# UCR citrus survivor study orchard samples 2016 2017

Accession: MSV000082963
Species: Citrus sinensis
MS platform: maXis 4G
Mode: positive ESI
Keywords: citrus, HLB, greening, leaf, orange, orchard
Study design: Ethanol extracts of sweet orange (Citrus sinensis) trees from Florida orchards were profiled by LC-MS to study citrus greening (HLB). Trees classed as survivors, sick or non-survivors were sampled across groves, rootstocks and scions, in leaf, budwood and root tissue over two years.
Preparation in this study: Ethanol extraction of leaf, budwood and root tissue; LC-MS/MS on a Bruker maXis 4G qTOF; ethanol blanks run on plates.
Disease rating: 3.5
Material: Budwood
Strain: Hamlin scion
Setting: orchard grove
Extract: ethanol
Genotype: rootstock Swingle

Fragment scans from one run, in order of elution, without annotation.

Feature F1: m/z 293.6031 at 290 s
[95.0184, 16]
[128.9888, 14]
[146.1351, 14]
[147.0953, 14]
[162.0366, 24]
[173.0670, 20]
[175.1270, 23]
[188.0650, 15]
[240.9809, 14]
[251.0698, 39]
[259.0988, 28]
[269.0779, 23]
[273.0915, 50]
[273.2830, 18]
[282.0961, 100]
[284.8386, 22]
[289.1045, 15]
[291.1044, 22]

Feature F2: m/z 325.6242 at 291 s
[145.0623, 32]
[165.0706, 50]
[175.0633, 35]
[198.0506, 34]
[199.0560, 33]
[211.0784, 39]
[239.0743, 58]
[253.0905, 61]
[269.0786, 35]
[271.0926, 90]
[282.0954, 100]
[285.1107, 36]
[288.8488, 31]
[291.0362, 35]
[294.1081, 84]
[297.1132, 44]
[302.0923, 31]
[310.1173, 33]

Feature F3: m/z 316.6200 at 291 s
[95.0136, 4]
[149.0608, 11]
[155.0851, 3]
[183.0628, 3]
[207.0844, 3]
[227.0620, 3]
[229.1032, 4]
[242.0882, 3]
[251.0948, 3]
[269.1024, 3]
[273.0981, 4]
[282.0948, 100]
[283.1037, 3]
[284.0955, 3]
[285.0955, 4]
[291.0983, 5]
[294.1034, 17]
[305.1100, 7]

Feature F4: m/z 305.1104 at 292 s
[217.1292, 7]
[225.7605, 6]
[232.0880, 7]
[245.0659, 10]
[259.0859, 17]
[260.1013, 8]
[273.0600, 13]
[273.0934, 6]
[274.0618, 6]
[282.0951, 10]
[284.7651, 7]
[286.0741, 7]
[287.0752, 24]
[288.0364, 20]
[288.0853, 66]
[289.0835, 5]
[290.1830, 6]
[303.1053, 100]

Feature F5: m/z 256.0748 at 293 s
[186.9161, 19]
[189.0561, 28]
[195.1353, 21]
[205.0482, 24]
[213.0354, 22]
[213.0571, 57]
[218.2509, 20]
[221.0263, 20]
[223.1492, 20]
[227.0647, 35]
[229.0509, 100]
[234.9354, 49]
[235.0861, 18]
[236.9595, 21]
[239.1486, 17]
[243.0697, 22]
[244.0732, 20]
[252.9553, 21]

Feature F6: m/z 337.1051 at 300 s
[153.0180, 7]
[158.9968, 6]
[217.0625, 5]
[225.0126, 5]
[235.1672, 5]
[240.0882, 7]
[245.9025, 6]
[264.9678, 6]
[265.2437, 6]
[278.9566, 6]
[294.9224, 15]
[302.9917, 6]
[303.6695, 5]
[311.9026, 6]
[312.9195, 6]
[314.9171, 4]
[330.9388, 6]
[337.1050, 100]

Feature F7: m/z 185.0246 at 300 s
[84.9603, 21]
[103.0772, 31]
[120.9831, 25]
[128.0302, 25]
[129.0712, 25]
[133.9834, 22]
[142.9856, 25]
[143.9789, 31]
[145.1228, 28]
[156.0434, 22]
[161.0389, 44]
[170.0419, 100]
[170.1464, 24]
[172.9722, 38]
[173.0481, 20]
[174.9884, 13]
[179.0476, 37]

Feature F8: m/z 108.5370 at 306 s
[87.0045, 100]
[88.0242, 18]
[95.0118, 19]
[101.0324, 29]

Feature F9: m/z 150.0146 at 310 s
[99.0073, 7]
[111.0533, 7]
[121.9652, 12]
[122.0713, 10]
[127.0019, 10]
[131.9976, 8]
[144.9698, 9]
[150.0177, 100]

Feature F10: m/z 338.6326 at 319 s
[98.9760, 31]
[116.9864, 39]
[134.9957, 19]
[135.0819, 19]
[140.0014, 18]
[158.0118, 16]
[176.0234, 27]
[191.0723, 10]
[216.1158, 14]
[217.1252, 15]
[225.0838, 11]
[234.0925, 32]
[237.1086, 10]
[241.1562, 9]
[243.1001, 23]
[252.1040, 11]
[313.0732, 16]
[337.1058, 100]

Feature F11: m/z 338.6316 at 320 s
[98.9727, 14]
[116.9863, 13]
[153.0076, 11]
[170.1035, 11]
[171.1100, 14]
[209.0985, 9]
[212.0975, 12]
[216.1182, 19]
[234.0947, 15]
[243.1022, 23]
[252.1022, 11]
[254.1297, 9]
[273.1073, 13]
[274.3357, 10]
[282.0949, 10]
[295.1031, 9]
[315.1108, 12]
[337.1042, 100]

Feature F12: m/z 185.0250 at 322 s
[114.9668, 14]
[117.9794, 28]
[129.0735, 15]
[141.9663, 20]
[142.9839, 30]
[144.0006, 15]
[154.0294, 11]
[155.0840, 12]
[161.0357, 28]
[162.0050, 17]
[162.0370, 14]
[164.0450, 13]
[170.0440, 100]
[171.0441, 16]
[176.0221, 15]
[179.0424, 80]
[181.0461, 15]
[183.0401, 11]

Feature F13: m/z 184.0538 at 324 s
[113.9665, 17]
[128.0592, 22]
[133.9810, 17]
[141.9609, 27]
[142.9694, 22]
[144.9894, 17]
[152.0316, 21]
[152.0576, 17]
[155.0711, 17]
[159.9642, 58]
[161.0390, 20]
[162.0132, 22]
[170.0421, 100]
[172.8953, 29]
[172.9712, 27]
[177.9818, 30]
[179.0470, 50]
[182.0535, 28]

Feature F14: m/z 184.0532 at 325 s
[84.9581, 41]
[97.9838, 19]
[129.0698, 32]
[141.9609, 44]
[142.9875, 22]
[143.9966, 38]
[156.9645, 27]
[159.9652, 56]
[161.0365, 91]
[162.0399, 21]
[170.0437, 100]
[175.0374, 25]
[178.0915, 23]
[179.0280, 22]
[179.0480, 55]
[181.0335, 20]
[181.0661, 19]
[182.0517, 43]

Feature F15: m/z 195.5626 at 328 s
[133.0155, 5]
[133.0404, 7]
[143.0269, 8]
[152.0299, 16]
[155.0857, 5]
[161.0374, 88]
[161.1977, 5]
[162.0380, 6]
[168.0579, 8]
[170.0013, 5]
[170.0423, 100]
[172.0443, 5]
[174.9730, 13]
[179.0466, 35]
[182.0486, 11]
[184.0572, 8]
[191.0537, 6]
[193.0585, 42]

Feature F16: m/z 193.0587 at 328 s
[128.0608, 8]
[133.0447, 9]
[137.0227, 9]
[141.0167, 9]
[141.0336, 9]
[152.0355, 28]
[153.0697, 13]
[160.9940, 9]
[161.0372, 45]
[161.1058, 11]
[170.0424, 69]
[170.9626, 11]
[179.0477, 59]
[180.0647, 8]
[182.0589, 11]
[183.0369, 9]
[187.0432, 10]
[193.0603, 100]

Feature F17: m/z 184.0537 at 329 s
[97.9719, 9]
[115.9797, 7]
[131.9728, 7]
[149.9843, 11]
[154.0744, 8]
[155.0845, 12]
[156.0318, 15]
[159.9628, 7]
[160.0460, 10]
[161.0379, 100]
[170.0430, 87]
[172.9721, 16]
[173.0472, 12]
[174.9894, 8]
[179.0483, 29]
[180.0562, 9]
[182.0463, 8]
[184.0518, 8]

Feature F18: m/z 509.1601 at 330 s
[145.0689, 5]
[159.0390, 5]
[251.0700, 25]
[274.0737, 7]
[280.1363, 7]
[281.0422, 13]
[281.0803, 100]
[282.0901, 13]
[299.0871, 41]
[299.9967, 5]
[300.0981, 10]
[321.0578, 5]
[365.1934, 7]
[383.0398, 5]
[465.8617, 5]
[481.4896, 5]
[506.1819, 7]
[507.1356, 6]

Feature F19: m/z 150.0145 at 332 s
[74.9287, 8]
[105.0378, 10]
[128.0226, 11]
[132.0064, 13]
[150.0152, 100]

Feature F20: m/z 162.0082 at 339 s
[107.0803, 68]
[117.0582, 100]
[133.0981, 29]
[138.0345, 74]
[141.0962, 68]
[145.0785, 66]
[148.0331, 87]
[150.0455, 76]
[150.9768, 47]
[159.0890, 76]

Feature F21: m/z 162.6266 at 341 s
[117.0550, 48]
[126.9579, 60]
[131.0465, 45]
[133.9798, 90]
[134.0237, 62]
[135.0981, 100]
[141.0919, 64]
[144.9931, 45]
[156.0431, 71]

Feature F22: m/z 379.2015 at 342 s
[120.0474, 5]
[148.0741, 7]
[200.9376, 5]
[225.0489, 5]
[225.0973, 15]
[231.0847, 5]
[240.1291, 14]
[253.1383, 5]
[263.0887, 5]
[274.9058, 5]
[297.1203, 5]
[312.9119, 5]
[317.1246, 5]
[322.3809, 5]
[350.1658, 15]
[359.8661, 5]
[376.7770, 6]
[379.1990, 100]

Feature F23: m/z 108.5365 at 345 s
[87.0071, 100]
[95.0111, 86]
[96.0057, 92]
[98.9417, 49]
[105.0160, 81]

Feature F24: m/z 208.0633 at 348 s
[125.9875, 48]
[143.9964, 37]
[144.0590, 41]
[160.0258, 26]
[162.0072, 29]
[167.0062, 26]
[167.0366, 26]
[171.0838, 39]
[174.9838, 27]
[176.0404, 25]
[177.1350, 27]
[182.0717, 27]
[184.9720, 47]
[185.0475, 100]
[186.9653, 32]
[187.1115, 43]
[194.0551, 50]
[208.0646, 48]

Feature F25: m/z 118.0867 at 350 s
[98.5093, 7]
[118.0857, 100]

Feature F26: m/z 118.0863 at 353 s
[113.9517, 9]
[118.0861, 100]

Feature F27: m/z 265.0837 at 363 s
[116.0931, 7]
[133.1041, 5]
[147.1197, 10]
[159.0345, 10]
[167.0862, 10]
[176.0707, 6]
[177.0468, 15]
[180.9822, 4]
[195.0544, 7]
[210.0726, 10]
[218.0665, 9]
[223.1116, 11]
[224.1562, 10]
[230.9359, 13]
[243.9437, 11]
[255.0669, 14]
[263.1178, 9]
[265.0874, 100]

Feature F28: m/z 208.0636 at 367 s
[84.9433, 9]
[131.0326, 7]
[134.0122, 9]
[142.0474, 8]
[143.9977, 11]
[156.0285, 7]
[162.0104, 7]
[176.0398, 100]
[178.9756, 10]
[184.9644, 12]
[185.0497, 40]
[194.0563, 25]
[195.0533, 9]
[198.9725, 8]
[199.0555, 13]
[205.0169, 7]
[206.0617, 8]
[208.0641, 18]

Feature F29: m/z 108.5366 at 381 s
[86.4981, 11]
[87.0048, 14]
[97.5126, 24]
[98.5130, 100]
[106.5178, 14]

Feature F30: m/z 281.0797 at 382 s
[114.0919, 9]
[135.1214, 10]
[137.0991, 11]
[149.0055, 16]
[152.9549, 7]
[171.9331, 11]
[177.0093, 8]
[193.9478, 10]
[206.8775, 7]
[206.9313, 10]
[215.0532, 7]
[229.0952, 14]
[252.8718, 9]
[257.0051, 13]
[261.8788, 8]
[267.0873, 10]
[270.9225, 8]
[281.0760, 100]

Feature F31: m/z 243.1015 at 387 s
[115.9901, 12]
[131.0468, 25]
[173.0646, 14]
[174.0100, 13]
[188.0407, 13]
[188.0729, 12]
[189.0531, 21]
[193.0356, 12]
[194.9823, 13]
[200.9481, 18]
[201.0318, 15]
[201.0650, 17]
[212.0835, 18]
[215.0676, 16]
[217.9920, 11]
[227.0676, 14]
[228.9209, 12]
[243.1045, 100]

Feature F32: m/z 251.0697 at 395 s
[84.9616, 56]
[131.0522, 97]
[154.0160, 100]
[171.9596, 91]
[196.9380, 72]
[198.9285, 72]
[217.0988, 88]
[221.0481, 63]
[226.9565, 59]
[227.0515, 100]
[232.0342, 53]
[232.9257, 34]
[240.9338, 66]
[248.9865, 78]

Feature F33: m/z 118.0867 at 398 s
[116.9934, 10]
[118.0699, 19]
[118.0878, 100]
[118.1186, 22]

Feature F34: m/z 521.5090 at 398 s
[81.0689, 8]
[95.0836, 6]
[123.1271, 4]
[151.1207, 5]
[203.1814, 4]
[245.1228, 5]
[265.2176, 4]
[273.1184, 4]
[279.1217, 5]
[323.1719, 4]
[337.2311, 6]
[337.2746, 100]
[338.2774, 28]
[366.3325, 4]
[417.9721, 6]
[498.4936, 9]
[507.5009, 19]
[509.9973, 4]

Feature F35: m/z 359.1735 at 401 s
[99.1127, 7]
[129.0539, 8]
[156.0400, 19]
[219.0408, 9]
[223.9367, 8]
[245.2278, 7]
[247.0617, 9]
[254.8890, 9]
[271.9231, 25]
[282.1498, 7]
[284.0567, 8]
[303.9713, 11]
[319.8658, 8]
[321.8604, 7]
[334.9314, 8]
[338.8798, 12]
[357.1833, 8]
[359.1737, 100]

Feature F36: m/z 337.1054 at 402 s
[125.0250, 8]
[149.0715, 9]
[159.0417, 6]
[165.0183, 7]
[196.1027, 12]
[219.0637, 69]
[238.0801, 6]
[257.9059, 8]
[263.0624, 8]
[278.1341, 6]
[278.9027, 7]
[279.8803, 8]
[283.1525, 8]
[300.8981, 9]
[313.6761, 8]
[315.1283, 8]
[335.2163, 7]
[337.1084, 100]

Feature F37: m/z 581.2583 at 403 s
[99.9906, 9]
[173.1071, 12]
[294.8759, 11]
[337.0804, 10]
[337.1111, 9]
[338.1125, 11]
[345.8240, 9]
[350.1414, 11]
[366.1540, 9]
[403.8397, 8]
[418.4698, 8]
[485.4467, 10]
[493.9492, 9]
[509.3609, 13]
[546.3541, 10]
[561.2788, 9]
[579.2683, 12]
[581.2549, 100]

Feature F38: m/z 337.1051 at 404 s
[133.0977, 12]
[209.0097, 10]
[219.7902, 12]
[221.9843, 11]
[250.9491, 11]
[269.0767, 9]
[281.8944, 15]
[293.1046, 11]
[296.9128, 11]
[299.1045, 9]
[299.9041, 9]
[305.0918, 9]
[306.7574, 12]
[309.9126, 10]
[314.9383, 9]
[335.1277, 37]
[335.1688, 9]
[337.1039, 100]

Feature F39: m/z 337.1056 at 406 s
[111.0749, 5]
[219.0620, 5]
[239.0117, 5]
[250.9337, 5]
[258.0776, 5]
[276.9462, 7]
[279.8491, 7]
[287.2867, 5]
[293.9208, 8]
[295.0356, 6]
[300.9031, 6]
[310.1142, 6]
[318.1084, 5]
[323.2520, 5]
[324.6547, 5]
[330.9243, 6]
[335.1267, 100]
[337.1036, 100]

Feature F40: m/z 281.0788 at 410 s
[104.1061, 30]
[131.0054, 47]
[149.0240, 46]
[184.0598, 31]
[184.0741, 31]
[189.9578, 41]
[205.0263, 40]
[228.9789, 33]
[240.1013, 100]
[245.0096, 52]
[246.9860, 28]
[252.9474, 35]
[253.0145, 32]
[256.9960, 28]
[258.0465, 41]
[258.0867, 54]
[269.9214, 30]
[279.1342, 31]

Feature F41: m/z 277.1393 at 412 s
[109.1019, 6]
[118.0319, 5]
[121.1008, 5]
[131.0041, 4]
[141.0344, 5]
[147.0339, 6]
[149.0131, 7]
[156.0074, 3]
[156.0376, 33]
[158.9954, 5]
[167.0214, 9]
[191.0142, 4]
[228.9803, 3]
[229.9963, 7]
[252.9590, 6]
[257.9680, 4]
[265.1174, 3]
[277.1399, 100]

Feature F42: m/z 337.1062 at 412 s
[99.0702, 7]
[149.1324, 7]
[187.0458, 6]
[195.0578, 7]
[197.0374, 7]
[213.0938, 6]
[227.0000, 8]
[227.0936, 7]
[252.9109, 6]
[268.9624, 5]
[277.1414, 6]
[290.9032, 14]
[293.0727, 7]
[308.9087, 11]
[312.9278, 6]
[315.1074, 9]
[335.2241, 18]
[337.1039, 100]

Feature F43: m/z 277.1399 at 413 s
[102.0268, 4]
[107.0777, 4]
[118.0329, 6]
[134.0249, 6]
[149.0126, 6]
[156.0356, 12]
[170.9648, 6]
[187.0415, 4]
[188.9691, 5]
[203.0224, 7]
[217.0446, 4]
[224.9906, 6]
[229.9946, 5]
[234.9518, 5]
[246.0538, 4]
[252.9577, 5]
[258.7641, 5]
[277.1402, 100]

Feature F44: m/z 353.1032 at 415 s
[109.9994, 8]
[117.0771, 5]
[189.0020, 6]
[215.0564, 7]
[232.9156, 5]
[233.0774, 6]
[273.9224, 6]
[292.1251, 5]
[309.9063, 5]
[313.9220, 8]
[321.0771, 6]
[321.1076, 6]
[328.0765, 10]
[328.9066, 8]
[330.8497, 7]
[337.1271, 6]
[351.1721, 5]
[353.1029, 100]

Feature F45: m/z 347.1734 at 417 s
[81.0329, 12]
[82.0341, 13]
[121.0688, 6]
[177.0106, 6]
[191.0164, 8]
[205.0934, 11]
[243.1820, 7]
[244.2000, 7]
[251.0043, 16]
[266.1421, 8]
[266.9495, 12]
[287.9366, 6]
[298.9225, 7]
[302.8892, 7]
[341.8750, 7]
[344.4003, 9]
[345.1081, 7]
[347.1768, 100]

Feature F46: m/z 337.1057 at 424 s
[97.9871, 7]
[111.0437, 6]
[121.0882, 10]
[140.0612, 10]
[145.0993, 6]
[161.0695, 8]
[176.9792, 8]
[189.0296, 10]
[201.0509, 11]
[254.0500, 6]
[259.0943, 6]
[260.0461, 8]
[279.1579, 10]
[282.9051, 8]
[296.9276, 8]
[308.9079, 13]
[312.9157, 15]
[337.1057, 100]

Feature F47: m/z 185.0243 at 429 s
[129.9976, 23]
[142.0473, 28]
[143.0297, 26]
[147.0379, 36]
[152.0256, 26]
[161.0402, 100]
[161.0607, 33]
[161.9648, 26]
[170.0430, 89]
[170.2203, 46]
[170.9675, 30]
[173.0851, 24]
[174.9727, 20]
[179.0430, 23]
[181.0184, 31]
[181.9763, 29]
[182.0491, 35]
[182.0934, 34]

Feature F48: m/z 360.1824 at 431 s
[156.0388, 23]
[170.9960, 8]
[217.0346, 14]
[242.9048, 8]
[260.9151, 9]
[261.0551, 8]
[262.9151, 9]
[263.9794, 7]
[265.9297, 10]
[271.9222, 8]
[295.7646, 11]
[299.8038, 8]
[322.0738, 8]
[338.9160, 13]
[339.0811, 10]
[348.8921, 8]
[357.9134, 11]
[360.1861, 100]

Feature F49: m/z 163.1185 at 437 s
[96.9926, 2]
[106.0647, 2]
[108.0834, 2]
[120.0450, 2]
[120.0618, 2]
[120.0793, 2]
[121.0876, 5]
[122.0659, 1]
[133.9839, 2]
[134.0770, 2]
[134.1054, 2]
[135.0911, 5]
[141.0880, 12]
[143.9607, 2]
[148.0717, 2]
[149.1039, 5]
[161.0399, 2]
[163.1186, 100]

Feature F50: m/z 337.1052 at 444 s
[93.0648, 8]
[159.0497, 7]
[178.0454, 8]
[225.0940, 8]
[245.0515, 8]
[249.0586, 7]
[256.0719, 10]
[269.9134, 9]
[270.9276, 13]
[294.9043, 9]
[294.9271, 11]
[308.9126, 9]
[310.0635, 7]
[310.2342, 8]
[325.0947, 7]
[332.8983, 9]
[335.2343, 13]
[337.1066, 100]

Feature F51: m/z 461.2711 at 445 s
[119.0765, 6]
[127.0157, 7]
[130.0490, 6]
[131.0869, 6]
[136.0088, 6]
[183.0421, 29]
[207.0069, 8]
[274.0078, 7]
[303.0526, 6]
[335.2601, 100]
[336.2683, 25]
[355.2299, 14]
[372.1646, 6]
[433.1466, 6]
[435.1342, 7]
[438.8336, 8]
[442.8427, 6]
[455.9806, 6]

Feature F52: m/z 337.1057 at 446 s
[123.1160, 9]
[184.1227, 7]
[229.0858, 8]
[230.0917, 7]
[246.0269, 9]
[247.2758, 12]
[266.9509, 8]
[282.0775, 8]
[290.8971, 8]
[294.9286, 10]
[305.0884, 10]
[308.0926, 8]
[308.8989, 8]
[312.9278, 11]
[313.9198, 9]
[326.9039, 12]
[335.2498, 13]
[337.1069, 100]

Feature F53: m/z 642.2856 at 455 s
[381.8495, 2]
[384.0540, 2]
[437.1784, 5]
[438.1644, 3]
[498.4871, 2]
[504.2237, 3]
[505.2356, 3]
[525.7706, 2]
[528.2169, 12]
[529.2235, 10]
[530.2345, 3]
[541.2708, 3]
[542.2419, 6]
[557.2599, 3]
[568.2489, 5]
[569.2874, 2]
[589.6631, 3]
[642.2887, 100]

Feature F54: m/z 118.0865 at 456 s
[100.1127, 8]
[118.0877, 100]

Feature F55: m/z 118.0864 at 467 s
[116.9221, 7]
[116.9717, 10]
[117.9765, 7]
[118.0859, 100]
[118.1243, 22]

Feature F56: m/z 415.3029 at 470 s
[198.9962, 5]
[249.0324, 4]
[289.0931, 5]
[329.8905, 5]
[331.3932, 5]
[333.3842, 5]
[336.9549, 7]
[350.8655, 4]
[355.9212, 4]
[370.8997, 5]
[389.8837, 4]
[390.8891, 8]
[392.9017, 4]
[408.7901, 4]
[409.1763, 4]
[412.1240, 4]
[413.2612, 4]
[415.3078, 100]

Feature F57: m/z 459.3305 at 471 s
[111.0452, 3]
[229.0964, 4]
[294.9471, 3]
[315.9027, 4]
[327.2248, 4]
[353.8719, 3]
[355.2221, 3]
[369.2501, 3]
[371.3759, 3]
[389.9101, 4]
[390.8942, 3]
[401.2257, 5]
[415.2888, 3]
[441.0243, 4]
[443.2842, 13]
[456.6619, 4]
[457.2560, 3]
[459.3283, 100]

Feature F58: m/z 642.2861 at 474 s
[382.7734, 2]
[437.1925, 5]
[445.0907, 2]
[457.4871, 2]
[493.2104, 3]
[495.8155, 2]
[528.1700, 3]
[528.2193, 18]
[529.2223, 18]
[530.2278, 6]
[541.2217, 3]
[542.2292, 7]
[543.2368, 3]
[543.7308, 2]
[568.2509, 4]
[583.2621, 2]
[585.2380, 4]
[642.2885, 100]

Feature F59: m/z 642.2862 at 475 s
[348.4315, 2]
[464.1816, 4]
[491.2166, 4]
[500.2268, 2]
[503.8008, 2]
[528.1524, 2]
[528.2205, 22]
[529.2203, 16]
[530.2193, 6]
[541.2284, 3]
[542.2363, 6]
[543.2366, 3]
[561.3950, 3]
[568.2474, 3]
[584.2450, 2]
[624.2884, 3]
[639.2823, 3]
[642.2883, 100]

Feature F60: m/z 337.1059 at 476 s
[81.0685, 11]
[165.1165, 11]
[169.1265, 6]
[178.0093, 9]
[212.9348, 10]
[215.0296, 6]
[229.0857, 7]
[233.1312, 8]
[259.9267, 9]
[271.1580, 9]
[303.0101, 8]
[306.1476, 9]
[308.8839, 7]
[315.9034, 10]
[320.8821, 18]
[323.0686, 7]
[328.8785, 11]
[337.1037, 100]

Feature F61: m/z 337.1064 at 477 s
[110.0717, 8]
[172.9540, 8]
[201.0508, 10]
[209.0544, 7]
[235.0957, 9]
[244.8840, 8]
[262.1181, 7]
[273.0010, 8]
[294.9177, 7]
[295.2319, 10]
[297.0652, 8]
[299.8761, 9]
[305.0022, 7]
[305.1550, 10]
[310.0934, 8]
[310.8703, 8]
[335.2313, 13]
[337.1058, 100]

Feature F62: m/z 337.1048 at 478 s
[98.9834, 13]
[151.1111, 8]
[191.9461, 9]
[229.0717, 8]
[229.7440, 9]
[256.0620, 9]
[279.0175, 9]
[280.0775, 11]
[289.0100, 9]
[294.1174, 10]
[298.0552, 10]
[308.1010, 10]
[311.8904, 14]
[314.1749, 12]
[314.9841, 12]
[324.0599, 9]
[324.9953, 9]
[337.1042, 100]

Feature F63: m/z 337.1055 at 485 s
[151.1201, 12]
[161.0814, 11]
[195.0340, 18]
[217.0728, 12]
[231.0748, 12]
[238.1138, 12]
[262.9106, 12]
[269.9295, 15]
[274.9391, 12]
[290.9006, 15]
[305.1796, 24]
[307.9865, 22]
[308.9144, 26]
[312.9314, 19]
[314.9486, 20]
[315.2917, 12]
[325.3448, 13]
[337.1068, 100]

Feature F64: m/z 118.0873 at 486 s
[115.0550, 5]
[118.0872, 100]

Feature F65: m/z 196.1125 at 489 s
[95.0827, 14]
[106.0259, 16]
[129.0736, 10]
[131.0031, 9]
[135.0454, 14]
[152.0297, 19]
[155.0846, 26]
[161.0383, 100]
[170.0406, 79]
[171.0462, 16]
[174.9767, 20]
[175.0413, 9]
[179.0476, 43]
[182.0123, 12]
[182.0479, 12]
[185.0178, 9]
[192.9832, 18]
[193.0586, 50]

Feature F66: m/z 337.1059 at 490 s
[88.9532, 7]
[158.9939, 6]
[201.0412, 6]
[201.1398, 9]
[236.1003, 8]
[250.9413, 6]
[296.2990, 8]
[307.1604, 10]
[308.3523, 7]
[309.9144, 6]
[310.9738, 10]
[312.9209, 9]
[324.0316, 7]
[324.0739, 7]
[326.9877, 7]
[330.9151, 7]
[335.1830, 12]
[337.1037, 100]

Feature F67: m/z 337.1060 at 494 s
[123.1036, 9]
[205.1033, 10]
[212.9124, 11]
[248.9414, 11]
[260.1190, 15]
[261.1104, 11]
[276.9241, 11]
[291.1984, 15]
[292.2006, 10]
[293.1361, 14]
[302.9391, 13]
[307.9005, 13]
[310.0868, 9]
[312.9239, 12]
[314.9246, 11]
[315.1989, 13]
[328.2202, 11]
[337.1022, 100]

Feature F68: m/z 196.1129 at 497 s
[93.0686, 18]
[123.1127, 12]
[133.0384, 15]
[147.0383, 12]
[161.0368, 23]
[167.0823, 16]
[170.0422, 100]
[174.9739, 52]
[174.9944, 14]
[179.0303, 16]
[179.1846, 14]
[182.0559, 17]
[184.0498, 30]
[185.0730, 13]
[190.9837, 14]
[192.9667, 21]
[193.0566, 20]
[196.1133, 66]

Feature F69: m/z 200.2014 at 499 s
[83.0857, 10]
[125.0017, 7]
[140.9996, 23]
[151.0117, 12]
[158.0015, 9]
[158.9686, 12]
[159.0347, 9]
[167.0359, 8]
[175.9649, 16]
[176.9763, 29]
[186.0466, 18]
[188.9713, 10]
[194.9869, 9]
[200.2038, 100]

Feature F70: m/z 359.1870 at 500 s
[81.0733, 5]
[90.9785, 7]
[101.0734, 9]
[162.0293, 8]
[189.9999, 7]
[190.0246, 39]
[208.0206, 6]
[219.9376, 6]
[223.0626, 100]
[229.0813, 6]
[230.9241, 6]
[263.9248, 7]
[269.9153, 6]
[275.1436, 7]
[312.8748, 6]
[316.9012, 8]
[337.8893, 7]
[356.9194, 7]

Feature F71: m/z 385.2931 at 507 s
[124.0380, 4]
[204.0668, 4]
[251.0987, 4]
[256.8702, 4]
[288.0852, 4]
[291.9050, 5]
[310.9540, 4]
[314.0997, 8]
[316.9287, 7]
[320.8698, 4]
[326.3852, 4]
[339.0385, 7]
[340.9901, 4]
[343.0485, 4]
[345.3769, 5]
[379.0637, 18]
[383.1943, 4]
[385.2917, 100]

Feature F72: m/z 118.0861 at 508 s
[95.0252, 9]
[118.0863, 100]

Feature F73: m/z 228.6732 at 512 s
[148.0476, 10]
[154.1132, 55]
[155.0860, 12]
[166.0771, 9]
[171.0944, 11]
[173.0614, 15]
[175.0430, 11]
[181.9488, 9]
[187.0481, 13]
[193.1284, 22]
[204.9633, 10]
[207.0968, 10]
[207.1426, 100]
[213.0518, 14]
[214.0623, 17]
[214.1532, 14]
[215.1568, 10]
[223.1197, 9]

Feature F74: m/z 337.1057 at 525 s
[84.0884, 9]
[100.0775, 6]
[158.9997, 6]
[177.1519, 7]
[179.1237, 12]
[217.0529, 11]
[222.9644, 8]
[248.1453, 11]
[273.8752, 9]
[282.0919, 5]
[297.9193, 10]
[299.9107, 12]
[304.8918, 8]
[313.8754, 5]
[317.6750, 11]
[326.9198, 6]
[330.9247, 18]
[337.1018, 100]
